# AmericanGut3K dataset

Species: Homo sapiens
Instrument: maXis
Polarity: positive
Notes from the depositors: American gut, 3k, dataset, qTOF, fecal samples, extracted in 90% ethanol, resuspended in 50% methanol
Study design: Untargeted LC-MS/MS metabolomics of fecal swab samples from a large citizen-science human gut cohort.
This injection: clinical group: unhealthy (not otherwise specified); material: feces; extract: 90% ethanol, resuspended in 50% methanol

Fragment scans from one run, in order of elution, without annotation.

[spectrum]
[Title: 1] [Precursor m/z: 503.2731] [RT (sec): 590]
MZ                   RelativeIntensity
-----------------------------------------
501.323              43
500.335              27
487.256              18
485.453              14
458.277              14
457.284              100
457.245              14
437.195              19
415.223              22
399.250              15
357.195              16
166.964              19
155.133              20

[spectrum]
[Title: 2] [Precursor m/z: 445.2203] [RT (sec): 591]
MZ                   RelativeIntensity
-----------------------------------------
443.335              100
443.275              27
399.229              17
359.022              13
276.111              13
267.928              22
239.057              20
180.036              15
133.084              20
116.999              13
115.966              11

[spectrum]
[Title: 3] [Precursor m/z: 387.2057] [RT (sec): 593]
MZ                   RelativeIntensity
-----------------------------------------
385.289              44
385.256              58
371.221              23
342.193              33
341.193              100
177.108              26
150.045              28

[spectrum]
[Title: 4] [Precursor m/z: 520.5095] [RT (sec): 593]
MZ                   RelativeIntensity
-----------------------------------------
520.512              73
518.448              8
517.340              18
502.502              11
488.458              5
368.337              6
310.312              6
282.315              8
282.277              13
266.271              7
265.271              18
264.266              100
252.269              9
240.150              5
109.093              8
98.983               11
84.045               10
84.028               6

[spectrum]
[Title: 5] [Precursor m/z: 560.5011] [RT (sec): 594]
MZ                   RelativeIntensity
-----------------------------------------
560.498              100
558.489              6
557.436              7
557.379              7
516.965              7
515.332              9
513.379              7
457.274              8
415.226              6
411.271              11
353.053              8
347.141              9
335.325              7
327.344              7
280.186              5
124.089              20
87.041               8

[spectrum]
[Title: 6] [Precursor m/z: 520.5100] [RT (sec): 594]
MZ                   RelativeIntensity
-----------------------------------------
520.512              65
518.372              6
518.330              5
517.362              8
517.349              7
503.319              6
502.497              14
479.322              13
458.131              4
283.278              7
282.282              12
265.275              28
264.271              100
252.268              18
164.080              4
163.094              4
98.986               8
84.042               6

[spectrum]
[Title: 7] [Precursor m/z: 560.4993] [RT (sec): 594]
MZ                   RelativeIntensity
-----------------------------------------
560.497              100
558.365              8
557.376              21
547.593              10
540.249              10
539.448              9
515.314              24
513.387              8
470.320              11
468.798              10
310.312              12
264.280              8
261.222              9
179.178              11
172.133              8
124.089              19
124.037              9
87.046               19

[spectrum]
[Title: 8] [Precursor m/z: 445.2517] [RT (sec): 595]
MZ                   RelativeIntensity
-----------------------------------------
443.329              100
438.299              11
427.396              22
399.234              29
371.244              11
262.308              9
208.245              22
147.080              15
141.081              16
91.973               14

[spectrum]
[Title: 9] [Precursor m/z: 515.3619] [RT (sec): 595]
MZ                   RelativeIntensity
-----------------------------------------
515.355              100
513.613              5
513.474              4
513.341              4
513.263              4
512.505              5
436.353              4
435.355              10
374.153              6
328.205              4
284.271              8
264.275              8
205.113              3
171.136              6
157.094              5
133.087              5
98.959               6
84.041               5

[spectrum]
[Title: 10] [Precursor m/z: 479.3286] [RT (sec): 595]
MZ                   RelativeIntensity
-----------------------------------------
479.326              47
476.404              4
466.377              5
459.276              5
436.361              4
435.349              4
390.201              3
340.302              4
311.131              4
286.194              5
267.168              15
140.962              5
124.936              6
116.998              13
98.983               100

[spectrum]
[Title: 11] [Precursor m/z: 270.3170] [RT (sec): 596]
MZ                   RelativeIntensity
-----------------------------------------
270.317              100
165.125              5

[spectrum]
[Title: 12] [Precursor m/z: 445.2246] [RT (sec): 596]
MZ                   RelativeIntensity
-----------------------------------------
443.409              9
443.333              100
443.295              35
443.248              10
443.194              10
402.884              10
401.246              10
400.975              13
400.758              8
399.235              31
398.387              11
359.011              9
351.285              11
284.265              14
231.133              10
215.130              11

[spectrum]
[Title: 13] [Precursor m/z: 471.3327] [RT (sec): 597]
MZ                   RelativeIntensity
-----------------------------------------
471.328              100
469.349              3
469.192              4
468.546              10
451.360              5
427.276              7
413.847              6
413.257              4
346.803              4
317.315              5
205.110              7
119.085              6
89.060               6

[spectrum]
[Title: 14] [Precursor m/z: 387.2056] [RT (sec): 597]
MZ                   RelativeIntensity
-----------------------------------------
387.202              100
385.282              13
385.255              15
341.191              11
285.157              5

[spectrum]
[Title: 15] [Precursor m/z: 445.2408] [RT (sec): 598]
MZ                   RelativeIntensity
-----------------------------------------
445.240              100
443.417              5
443.336              21
443.300              18
443.244              5
415.239              6
402.366              4
371.125              6
177.037              4
166.091              8
161.077              6
124.053              7

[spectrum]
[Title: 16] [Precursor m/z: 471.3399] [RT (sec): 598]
MZ                   RelativeIntensity
-----------------------------------------
469.449              39
469.353              61
468.539              100
468.422              71
389.945              66
304.309              66
302.293              51
244.166              51
123.114              46

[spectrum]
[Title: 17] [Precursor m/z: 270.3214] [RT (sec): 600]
MZ                   RelativeIntensity
-----------------------------------------
140.068              88
123.108              100

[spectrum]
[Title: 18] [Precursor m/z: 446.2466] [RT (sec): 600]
MZ                   RelativeIntensity
-----------------------------------------
446.242              91
444.342              71
444.247              17
443.311              35
400.240              19
399.237              100
357.207              24
289.142              37
288.139              17
275.877              22
259.074              15
231.223              25
225.009              16
205.195              26
151.094              24

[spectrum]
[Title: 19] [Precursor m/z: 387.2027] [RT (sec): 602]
MZ                   RelativeIntensity
-----------------------------------------
387.201              100
385.345              4
385.294              15
385.255              17
371.238              11
342.198              19
341.189              6
295.187              5
227.022              6
215.049              6

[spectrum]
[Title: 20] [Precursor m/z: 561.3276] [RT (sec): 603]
MZ                   RelativeIntensity
-----------------------------------------
561.324              82
559.519              16
559.462              5
559.379              100
558.808              5
558.534              5
558.390              5
528.500              4
515.321              18
435.706              4
310.316              17
306.276              3
299.310              10
299.144              4
282.275              7
201.158              4
171.144              3
124.089              9

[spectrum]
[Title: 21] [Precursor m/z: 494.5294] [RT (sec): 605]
MZ                   RelativeIntensity
-----------------------------------------
494.528              100
491.292              10
435.368              20
435.272              9
434.313              14
390.254              9
383.286              13
336.802              8
256.271              13
242.247              10
235.791              9
233.145              9
228.221              8
185.075              11
181.949              11
98.983               52
87.043               15
85.099               13

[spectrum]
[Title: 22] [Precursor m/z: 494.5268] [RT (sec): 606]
MZ                   RelativeIntensity
-----------------------------------------
492.777              29
492.556              24
468.397              23
457.351              21
437.370              20
437.226              22
435.344              32
363.170              22
317.124              24
270.322              34
270.279              44
267.170              34
240.263              21
239.177              29
212.225              33
203.128              30
180.892              22
98.984               100

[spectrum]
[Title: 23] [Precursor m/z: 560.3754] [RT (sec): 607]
MZ                   RelativeIntensity
-----------------------------------------
558.419              45
558.344              22
557.480              58
557.436              30
523.284              28
513.335              22
480.973              22
470.313              27
458.291              43
443.311              25
358.207              27
310.308              71
213.050              22
177.162              27
175.094              30
168.079              36
124.085              100
87.043               69

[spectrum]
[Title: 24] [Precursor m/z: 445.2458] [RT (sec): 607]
MZ                   RelativeIntensity
-----------------------------------------
443.337              100
399.237              38
387.907              12
296.316              8
225.113              9
87.042               13

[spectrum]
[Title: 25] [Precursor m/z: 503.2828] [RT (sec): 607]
MZ                   RelativeIntensity
-----------------------------------------
503.284              100
501.371              9
501.329              7
501.255              4
500.356              3
478.046              4
457.287              14
428.160              5
415.220              5
376.202              4
311.289              4
241.103              4
102.092              7

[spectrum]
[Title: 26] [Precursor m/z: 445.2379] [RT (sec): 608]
MZ                   RelativeIntensity
-----------------------------------------
445.243              100
443.329              9
443.312              10
425.005              3
422.218              5
416.746              4
399.236              12
399.192              4
341.196              3
219.104              3
139.073              4
131.091              6

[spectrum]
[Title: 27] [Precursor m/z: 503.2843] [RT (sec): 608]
MZ                   RelativeIntensity
-----------------------------------------
503.284              100
501.373              10
501.321              6
496.831              4
485.348              5
465.014              3
458.293              5
457.278              13
438.251              4
438.206              5
335.827              4
244.127              4
237.154              6
234.741              5
229.197              5
188.092              3

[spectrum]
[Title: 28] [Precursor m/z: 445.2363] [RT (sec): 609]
MZ                   RelativeIntensity
-----------------------------------------
445.238              100
443.325              21
443.288              19
404.999              8
399.236              17
368.921              5
290.295              5
277.033              5
243.118              4
188.160              9

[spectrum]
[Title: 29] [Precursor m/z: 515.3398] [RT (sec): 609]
MZ                   RelativeIntensity
-----------------------------------------
513.519              38
512.509              36
512.421              47
512.228              44
499.002              47
469.315              100
457.381              38
285.813              47
267.138              58
98.985               62
97.100               58
84.045               42

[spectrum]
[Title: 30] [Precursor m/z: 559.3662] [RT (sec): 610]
MZ                   RelativeIntensity
-----------------------------------------
557.382              100
556.373              53
556.338              40
539.424              33
516.335              37
515.313              77
511.195              27
483.349              49
475.902              26
450.769              47
328.196              31
289.228              29
270.998              27
135.098              29
124.088              41
101.095              36
93.066               47
87.042               39

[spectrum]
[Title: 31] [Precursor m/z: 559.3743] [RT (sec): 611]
MZ                   RelativeIntensity
-----------------------------------------
559.381              100
557.392              7
557.350              6
556.369              16
541.410              5
536.734              5
516.320              5
515.324              29
460.253              7
458.284              5
413.203              8
371.225              5
326.942              5
319.219              5
227.208              6
204.129              5
139.071              5
108.045              6

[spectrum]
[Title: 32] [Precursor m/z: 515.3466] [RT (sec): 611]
MZ                   RelativeIntensity
-----------------------------------------
515.353              100
512.531              12
500.079              8
473.264              8
469.311              10
440.393              7
433.333              6
426.806              7
425.343              14
264.991              6
246.806              9
190.902              7
183.176              6
95.014               12
89.060               12
80.041               9

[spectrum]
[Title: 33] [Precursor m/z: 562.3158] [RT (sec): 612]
MZ                   RelativeIntensity
-----------------------------------------
560.381              63
560.289              7
559.854              8
559.534              10
559.381              100
559.246              10
533.327              7
515.324              14
490.338              6
487.250              6
457.283              12
415.241              7
327.301              8
326.315              8
311.311              24
310.310              12
282.280              31
217.018              7

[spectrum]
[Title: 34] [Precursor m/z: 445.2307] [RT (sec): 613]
MZ                   RelativeIntensity
-----------------------------------------
443.325              100
443.304              97
443.250              35
400.240              25
399.247              20
387.202              28

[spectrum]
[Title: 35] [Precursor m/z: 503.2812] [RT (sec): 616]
MZ                   RelativeIntensity
-----------------------------------------
503.279              100
501.526              5
501.364              7
501.330              9
500.190              3
497.841              4
487.486              3
481.822              4
461.994              6
457.278              12
365.381              11
283.153              4
270.150              4
213.174              6
199.858              5
140.068              4

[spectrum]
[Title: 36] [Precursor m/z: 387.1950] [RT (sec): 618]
MZ                   RelativeIntensity
-----------------------------------------
387.200              100
385.258              13
372.226              6
371.227              10
367.253              7
341.186              17
341.156              5
341.067              7
322.316              5
283.150              11
257.153              6
241.227              4

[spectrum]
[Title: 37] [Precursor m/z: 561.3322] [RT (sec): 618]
MZ                   RelativeIntensity
-----------------------------------------
561.326              100
559.516              15
559.382              72
559.264              4
521.776              4
516.329              6
515.331              7
480.984              4
469.326              6
445.232              4
388.282              4
347.099              4
310.316              5
282.278              8
266.162              5
256.121              4
183.071              4
124.088              6

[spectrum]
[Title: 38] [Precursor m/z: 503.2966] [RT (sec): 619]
MZ                   RelativeIntensity
-----------------------------------------
501.454              57
501.337              68
457.265              100
445.243              35
426.807              28
412.387              32
411.278              38
406.335              27
399.233              72
341.135              35
285.122              42
241.097              33
200.080              65
89.057               100

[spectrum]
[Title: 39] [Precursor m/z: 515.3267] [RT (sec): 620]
MZ                   RelativeIntensity
-----------------------------------------
513.425              37
512.397              41
469.324              53
344.991              43
340.976              41
289.801              53
283.270              43
247.048              35
133.081              37
98.985               100

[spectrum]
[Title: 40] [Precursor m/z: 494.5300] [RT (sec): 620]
MZ                   RelativeIntensity
-----------------------------------------
489.819              48
435.396              18
381.798              24
353.184              23
341.092              22
331.219              27
297.157              27
283.176              24
281.821              23
256.261              25
229.047              24
226.900              22
203.127              20
167.135              27
158.959              29
133.106              17
98.983               100
83.086               31

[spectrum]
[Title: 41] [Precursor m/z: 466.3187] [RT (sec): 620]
MZ                   RelativeIntensity
-----------------------------------------
466.320              100
464.323              26
401.000              32
384.135              53
348.264              30
339.100              53
311.298              36
300.059              25
283.260              22
228.015              29
226.046              34
160.974              34
98.985               33
93.069               38
83.084               32

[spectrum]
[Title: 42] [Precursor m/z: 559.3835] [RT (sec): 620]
MZ                   RelativeIntensity
-----------------------------------------
559.383              100
557.526              6
557.363              8
556.372              15
516.291              6
515.318              9
513.298              6
474.263              6
427.295              6
421.228              6
411.289              8
399.247              6
368.093              5
215.126              8
203.131              9
183.062              9
125.077              9
87.042               9

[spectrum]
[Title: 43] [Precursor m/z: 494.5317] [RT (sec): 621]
MZ                   RelativeIntensity
-----------------------------------------
494.530              100
491.413              7
490.823              6
479.367              8
474.429              8
361.846              12
359.814              8
354.377              8
336.800              7
279.202              7
271.165              8
226.889              14
170.869              7
134.100              6
117.963              7
117.093              9
98.984               30
87.042               15

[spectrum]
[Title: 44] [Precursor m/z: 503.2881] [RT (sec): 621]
MZ                   RelativeIntensity
-----------------------------------------
503.284              100
501.382              13
501.309              7
500.363              5
485.288              7
458.285              8
457.272              16
437.247              10
331.148              7
260.876              6
241.102              5
201.165              6

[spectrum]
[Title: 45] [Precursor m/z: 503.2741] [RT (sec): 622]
MZ                   RelativeIntensity
-----------------------------------------
503.282              100
501.369              9
501.295              5
500.487              4
500.364              5
464.118              6
458.280              13
457.272              10
443.870              6
437.185              7
399.241              8
352.153              6
344.810              4
319.139              4
115.962              6

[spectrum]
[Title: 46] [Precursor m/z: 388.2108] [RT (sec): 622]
MZ                   RelativeIntensity
-----------------------------------------
388.206              100
386.311              20
386.277              18
385.457              16
341.200              18
306.091              18
284.152              15
133.975              22

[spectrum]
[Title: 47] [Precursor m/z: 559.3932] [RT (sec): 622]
MZ                   RelativeIntensity
-----------------------------------------
559.388              100
556.380              10
494.941              4
469.316              5
457.280              6
425.472              5
393.217              7
371.293              5
342.165              5
332.866              5
311.296              13
226.947              6
133.087              5
87.044               8
84.042               6

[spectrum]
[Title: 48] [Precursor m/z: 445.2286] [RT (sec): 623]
MZ                   RelativeIntensity
-----------------------------------------
443.309              100
443.240              24
400.222              30
399.240              47
390.718              46
352.681              35
238.902              24
97.106               30

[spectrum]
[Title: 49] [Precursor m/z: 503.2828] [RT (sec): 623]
MZ                   RelativeIntensity
-----------------------------------------
503.282              100
501.748              4
501.413              10
501.332              9
501.297              3
459.283              6
457.283              9
448.421              7
411.263              6
400.228              7
178.018              4

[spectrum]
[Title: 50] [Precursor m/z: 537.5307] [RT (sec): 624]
MZ                   RelativeIntensity
-----------------------------------------
537.536              50
535.787              6
519.441              5
493.260              5
489.803              4
467.990              5
453.785              4
381.788              4
336.793              4
300.308              8
299.310              26
284.284              5
283.282              22
282.280              100
282.245              5
281.297              35
268.134              6
123.117              5

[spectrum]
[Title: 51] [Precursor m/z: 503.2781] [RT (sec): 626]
MZ                   RelativeIntensity
-----------------------------------------
503.283              100
501.340              26
501.266              4
500.339              5
475.293              7
471.536              8
462.964              5
458.271              7
457.277              17
456.292              5
439.940              5
400.222              4
378.236              5
88.109               6

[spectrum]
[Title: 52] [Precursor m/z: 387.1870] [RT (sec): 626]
MZ                   RelativeIntensity
-----------------------------------------
385.255              100
349.273              31
341.196              86
339.357              25
283.153              25
85.098               33
79.055               27

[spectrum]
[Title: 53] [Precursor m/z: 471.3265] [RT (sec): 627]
MZ                   RelativeIntensity
-----------------------------------------
469.356              82
469.171              86
468.463              100
385.923              91
361.192              91
289.140              100
282.149              95
233.169              95

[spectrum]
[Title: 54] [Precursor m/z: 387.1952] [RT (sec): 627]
MZ                   RelativeIntensity
-----------------------------------------
387.199              100
385.289              11
385.259              20
385.226              7
378.014              9
371.221              10
341.211              9
300.139              6
295.198              5
263.145              7
241.102              4
198.971              5
169.126              5
151.096              7
133.082              6

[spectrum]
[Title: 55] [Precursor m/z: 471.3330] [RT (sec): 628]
MZ                   RelativeIntensity
-----------------------------------------
471.330              100
469.430              4
469.319              12
469.203              5
468.534              12
426.300              6
409.210              4
400.992              8
335.186              5
283.170              6
258.229              7
250.995              7
235.170              7

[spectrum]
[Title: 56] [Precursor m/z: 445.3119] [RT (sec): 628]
MZ                   RelativeIntensity
-----------------------------------------
443.441              16
443.302              100
399.233              36
339.095              19
300.164              37
250.064              18
211.112              32
195.016              21
194.929              37
191.004              16
103.039              23

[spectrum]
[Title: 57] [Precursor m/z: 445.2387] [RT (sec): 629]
MZ                   RelativeIntensity
-----------------------------------------
445.241              100
443.323              34
399.237              24
339.104              12
317.220              11
311.306              5
299.051              5
295.061              5
283.261              7
149.064              6

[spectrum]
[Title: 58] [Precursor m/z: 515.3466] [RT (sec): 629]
MZ                   RelativeIntensity
-----------------------------------------
515.354              100
513.511              6
513.388              9
513.339              5
513.292              7
512.522              4
512.412              4
470.300              5
469.327              8
455.251              4
446.281              4
411.266              8
247.214              4
144.174              8
131.027              6

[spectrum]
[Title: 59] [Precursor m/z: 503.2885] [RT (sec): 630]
MZ                   RelativeIntensity
-----------------------------------------
503.283              100
501.763              5
501.403              6
501.335              14
501.278              11
499.388              3
457.283              7
399.247              11
380.989              5
327.207              5
315.099              4
213.164              5
177.120              7

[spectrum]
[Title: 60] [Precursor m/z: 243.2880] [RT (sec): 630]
MZ                   RelativeIntensity
-----------------------------------------
243.287              100
221.037              14
196.968              14
175.009              19
174.049              11
145.988              9
119.002              16
85.100               69
